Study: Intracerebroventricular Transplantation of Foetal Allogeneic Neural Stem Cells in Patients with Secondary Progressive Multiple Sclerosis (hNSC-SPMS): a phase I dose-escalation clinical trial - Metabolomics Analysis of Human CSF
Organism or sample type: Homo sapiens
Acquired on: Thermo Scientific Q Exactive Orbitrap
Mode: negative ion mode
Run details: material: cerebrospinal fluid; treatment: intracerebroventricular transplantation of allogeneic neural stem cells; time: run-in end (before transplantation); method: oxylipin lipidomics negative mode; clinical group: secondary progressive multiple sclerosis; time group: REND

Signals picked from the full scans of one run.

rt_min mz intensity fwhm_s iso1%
2.70 355.177 2.3e4 3 -
2.72 339.182 2.4e4 3 -
2.74 247.983 2.2e4 65 -
2.75 209.085 6.1e4 2 -
2.75 237.111 2.1e4 7 -
2.76 192.115 2.3e4 3 -
2.77 431.229 1.3e5 6 25
2.77 245.083 4.0e4 2 -
2.77 453.211 2.4e4 6 -
2.78 257.914 2.7e4 64 -
2.80 387.098 3.0e4 45 -
2.80 166.050 2.7e4 17 -
2.80 302.132 2.1e4 2 -
2.81 310.164 2.4e5 2 18
2.81 264.158 9.8e4 2 -
2.81 300.135 6.4e4 3 -
2.81 225.149 4.4e4 3 -
2.81 354.190 3.1e4 2 -
2.81 237.044 3.0e4 3 -
2.81 378.151 2.0e4 2 -
2.82 226.987 6.8e4 5 -
2.83 127.039 2.8e4 3 -
2.83 249.978 2.9e5 70 -
2.83 168.835 2.4e4 49 -
2.85 300.026 1.5e5 2 -
2.85 301.023 1.1e5 3 -
2.85 225.007 1.1e5 4 -
2.85 345.032 5.1e4 2 -
2.85 353.014 4.7e4 2 -
2.85 367.014 4.7e4 2 -
2.85 251.096 3.0e4 8 -
2.85 127.039 3.0e4 4 -
2.88 221.983 3.4e4 69 -
2.88 255.160 2.8e4 14 -
2.88 115.920 3.0e5 89 -
2.89 205.988 2.9e4 66 -
2.90 301.166 2.5e4 6 -
2.91 118.926 4.9e4 3 -
2.94 148.949 2.3e4 82 -
2.95 127.039 2.6e4 8 -
